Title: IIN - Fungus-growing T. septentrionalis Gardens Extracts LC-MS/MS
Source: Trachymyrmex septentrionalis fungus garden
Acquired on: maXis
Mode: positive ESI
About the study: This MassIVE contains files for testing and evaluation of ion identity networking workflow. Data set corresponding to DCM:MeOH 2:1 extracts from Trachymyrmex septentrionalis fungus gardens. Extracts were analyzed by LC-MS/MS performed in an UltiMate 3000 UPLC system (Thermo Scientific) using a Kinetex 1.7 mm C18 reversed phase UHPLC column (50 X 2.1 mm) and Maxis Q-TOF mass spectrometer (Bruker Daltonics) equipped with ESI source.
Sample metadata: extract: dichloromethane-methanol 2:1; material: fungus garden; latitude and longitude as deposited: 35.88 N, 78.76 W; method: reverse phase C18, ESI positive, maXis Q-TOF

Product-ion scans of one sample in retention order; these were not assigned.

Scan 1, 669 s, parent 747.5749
135.963  14
156.947  13
163.154  16
187.073  12
195.001  56
209.116  13
218.068  12
223.154  17
225.223  11
247.241  13
386.148  16
428.124  15
519.453  14
521.320  11
551.514  27
633.431  16
634.433  19
687.580  12
744.185  18
744.610  11
745.558  100
747.567  63

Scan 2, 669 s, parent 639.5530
171.033  9
183.022  9
255.059  12
301.302  12
302.188  10
339.046  12
382.307  11
383.330  9
410.356  13
492.461  9
503.182  11
504.337  11
507.285  13
514.401  10
545.459  25
594.579  9
599.422  11
621.518  9
637.487  10
637.547  12
637.973  11
639.551  100

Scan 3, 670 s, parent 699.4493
108.055  50
112.111  40
173.083  53
195.004  100
205.193  38
234.748  41
234.825  38
337.013  37
447.243  44
563.430  43
583.452  39
601.422  38
620.507  47
631.484  39
631.537  56
653.469  43
656.298  45
660.995  72
681.573  38
695.601  52
696.671  52
697.504  48

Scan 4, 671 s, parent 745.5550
111.126  8
135.114  8
173.131  9
176.989  13
195.003  100
230.141  10
231.122  9
328.247  9
329.247  9
437.421  11
478.331  8
523.341  10
551.505  13
552.500  13
571.475  9
612.096  9
633.434  21
634.440  12
700.461  18
701.455  21
743.454  10
743.575  25

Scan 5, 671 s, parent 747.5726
109.099  5
123.081  5
149.132  8
151.073  7
167.998  6
193.198  4
195.005  33
203.185  5
275.090  5
340.235  5
347.221  6
490.274  5
551.499  5
552.505  9
633.412  6
634.433  8
635.469  7
636.452  5
687.579  5
703.379  4
745.565  26
747.576  100

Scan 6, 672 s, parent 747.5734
109.101  7
124.088  6
134.112  5
135.115  8
145.108  6
163.153  5
195.002  68
204.186  6
205.198  5
362.334  6
384.317  6
386.316  6
523.328  5
634.437  9
635.451  10
636.455  13
637.445  5
691.528  6
744.634  5
745.436  5
745.556  37
747.579  100

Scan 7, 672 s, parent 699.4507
120.970  16
153.047  10
164.006  8
195.002  21
203.178  9
210.192  12
213.039  13
247.123  9
309.241  8
315.229  9
368.238  11
373.168  8
399.276  8
486.324  12
509.458  13
511.446  8
533.181  8
652.412  10
695.619  13
696.590  8
697.384  8
699.452  100

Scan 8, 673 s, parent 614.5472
129.064  17
169.997  13
236.123  20
238.212  13
243.074  16
263.233  13
282.276  15
283.271  21
308.300  26
309.294  15
310.330  15
330.272  100
331.232  20
331.284  28
349.326  17
362.344  31
385.234  21
386.371  14
387.341  25
611.887  16
612.534  47
614.551  42

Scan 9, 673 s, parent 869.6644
133.084  8
173.153  4
195.132  4
211.093  3
247.197  5
285.279  4
296.027  4
308.289  4
317.153  7
344.034  6
370.176  5
408.214  4
519.374  4
609.448  3
785.541  5
798.999  4
835.555  5
866.234  6
866.587  9
867.040  4
867.648  20
869.672  100

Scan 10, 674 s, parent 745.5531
123.118  7
137.142  8
195.005  60
195.036  8
315.032  6
319.235  7
392.330  7
431.147  7
439.185  8
521.292  9
522.288  7
523.328  10
551.498  11
553.536  8
609.513  7
612.159  7
633.383  8
633.439  22
634.465  14
701.446  7
743.469  15
745.557  100

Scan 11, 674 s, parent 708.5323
193.106  6
195.002  12
257.140  7
368.188  8
448.256  6
462.049  6
475.336  6
485.380  11
540.405  6
571.456  6
666.492  9
667.585  6
689.473  7
705.492  11
705.589  8
705.631  6
705.826  16
706.149  19
706.188  11
706.490  12
706.598  6
708.528  100

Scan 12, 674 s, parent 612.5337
107.085  20
128.108  14
153.093  14
177.160  26
280.266  16
308.296  40
310.303  15
327.226  59
328.243  16
329.253  15
330.278  100
332.278  15
362.343  49
363.348  20
386.338  32
436.384  15
447.375  18
468.395  15
476.289  17
609.488  16
610.527  14
610.629  32

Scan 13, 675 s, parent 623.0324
213.001  7
269.944  7
274.927  7
289.935  16
331.956  9
333.938  8
349.968  7
351.961  13
352.951  9
391.965  10
393.972  8
394.981  8
413.983  16
415.965  11
455.987  21
475.993  15
477.997  37
540.006  77
541.001  9
557.978  9
558.013  16
623.036  100

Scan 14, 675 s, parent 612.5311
196.177  11
204.178  11
222.136  12
252.173  12
305.089  13
306.963  11
310.317  16
311.293  14
327.232  11
330.279  100
358.311  13
362.330  10
386.330  12
387.331  13
565.204  12
571.486  14
573.406  13
588.374  10
588.903  12
609.484  14
609.526  16
612.535  25

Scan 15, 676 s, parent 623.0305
125.132  9
125.991  12
182.158  9
229.924  11
246.917  11
331.955  11
351.958  16
352.026  10
353.956  8
393.975  39
394.968  10
413.977  19
415.973  20
455.985  28
456.991  11
475.992  20
477.992  48
540.004  100
541.018  9
558.020  34
559.010  10
623.031  79

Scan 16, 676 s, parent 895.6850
167.990  5
173.129  7
183.995  3
217.116  4
371.062  6
405.184  5
523.440  6
526.283  5
532.105  7
541.212  5
593.301  9
622.035  10
683.461  4
820.440  6
822.581  8
827.492  4
855.610  6
860.133  3
888.662  7
893.343  5
893.723  8
895.683  100

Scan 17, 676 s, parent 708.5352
163.031  6
163.112  8
179.141  6
195.010  8
223.062  6
245.089  7
245.113  7
303.166  11
319.219  7
344.186  7
382.320  6
483.353  8
486.388  9
496.278  7
512.461  10
632.570  6
643.536  10
667.574  9
705.481  11
706.150  25
706.478  20
708.528  100

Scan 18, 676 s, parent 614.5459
171.010  19
177.166  16
183.158  15
190.167  12
212.157  16
251.215  16
253.237  15
308.297  15
330.281  100
331.280  15
358.241  12
358.311  35
364.357  19
386.339  32
387.346  16
417.320  13
483.127  12
590.400  17
611.379  16
611.892  13
612.546  34
614.555  70

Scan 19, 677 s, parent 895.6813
217.075  3
280.179  3
304.981  3
309.277  4
331.277  3
332.068  4
341.162  2
535.255  3
542.981  3
561.282  3
612.431  3
675.471  3
703.455  3
705.975  3
725.282  2
725.437  4
729.467  3
729.518  3
759.376  3
838.689  3
893.790  3
895.684  100

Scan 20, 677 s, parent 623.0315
191.963  7
269.935  11
287.951  9
290.950  7
317.271  7
351.959  12
393.979  11
394.983  7
413.987  9
435.980  9
455.992  10
475.986  12
476.022  8
477.992  21
494.019  11
540.001  59
541.019  21
542.013  8
558.016  24
578.486  9
582.460  9
623.032  100

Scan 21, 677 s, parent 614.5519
135.117  13
165.125  14
183.116  14
195.067  12
231.209  10
259.237  18
261.133  9
312.277  9
330.277  100
331.277  22
349.212  13
358.310  36
362.336  26
386.341  20
387.350  26
393.016  9
448.362  10
577.001  9
611.425  13
611.889  11
612.421  25
612.535  25

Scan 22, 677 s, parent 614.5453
109.108  13
139.124  16
199.120  13
207.034  14
217.103  13
224.866  13
303.229  16
308.295  32
330.279  98
331.278  60
358.309  31
359.318  12
362.342  34
375.021  12
385.331  12
386.343  73
449.396  11
530.413  11
571.494  12
611.465  16
612.527  20
614.547  100

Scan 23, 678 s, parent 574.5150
140.108  13
143.083  12
167.090  10
167.990  27
168.011  17
179.183  14
210.193  10
257.118  11
257.189  11
304.263  11
308.296  100
309.295  44
333.306  16
423.389  10
494.997  10
507.463  15
531.454  14
532.457  16
571.423  13
572.412  11
572.511  15
574.520  80

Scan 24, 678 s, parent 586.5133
165.161  14
168.007  12
187.117  18
198.981  21
219.164  13
224.209  16
254.248  14
255.152  13
302.247  57
307.261  12
308.353  25
310.310  13
330.282  100
331.283  31
422.352  20
502.430  15
502.504  14
541.447  12
543.483  12
546.478  14
558.018  18
584.537  24

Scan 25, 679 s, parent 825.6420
182.128  5
186.086  5
193.057  7
237.137  6
301.015  5
322.197  5
335.000  4
340.206  5
351.000  6
368.230  4
386.234  4
421.158  4
671.471  4
728.477  6
790.052  6
822.563  6
823.246  8
823.530  7
823.579  4
823.626  4
823.675  4
825.646  100

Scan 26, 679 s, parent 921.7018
151.035  3
165.090  3
216.908  2
257.088  2
290.208  3
336.225  2
338.117  4
372.152  3
477.279  3
549.358  3
592.503  3
631.458  3
653.474  3
702.541  3
753.361  2
768.354  3
789.049  2
917.742  2
918.303  2
918.593  2
918.674  5
921.702  100

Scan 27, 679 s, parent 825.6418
195.097  7
208.165  9
224.198  7
251.180  7
257.177  7
301.150  9
302.977  7
369.236  8
480.975  7
483.555  6
505.337  6
518.442  6
702.533  7
757.650  6
758.214  7
791.432  8
822.564  7
822.886  6
823.252  7
823.493  15
823.582  10
825.640  100

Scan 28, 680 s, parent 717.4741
109.104  7
194.938  5
195.002  100
277.870  6
310.046  5
401.228  5
405.198  5
459.160  5
523.459  8
545.449  5
553.499  5
601.507  5
615.523  5
657.340  5
682.000  7
699.573  5
714.471  6
714.575  8
715.456  6
715.531  9
715.586  11
717.473  10

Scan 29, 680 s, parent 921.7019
165.072  3
239.058  2
277.084  2
468.113  2
587.306  2
692.490  2
694.959  2
712.421  2
731.528  2
752.451  2
775.100  2
837.246  2
852.611  2
879.378  2
882.595  2
900.136  2
901.078  2
901.682  2
918.572  2
919.208  2
919.646  3
921.703  100

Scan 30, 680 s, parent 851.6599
131.089  4
173.083  5
223.062  8
226.958  6
297.109  4
309.278  4
311.294  5
332.093  3
339.188  4
459.279  3
459.358  4
485.240  4
520.121  3
631.507  3
648.618  4
695.667  4
781.474  4
809.064  4
810.373  4
848.664  6
849.670  4
851.665  100
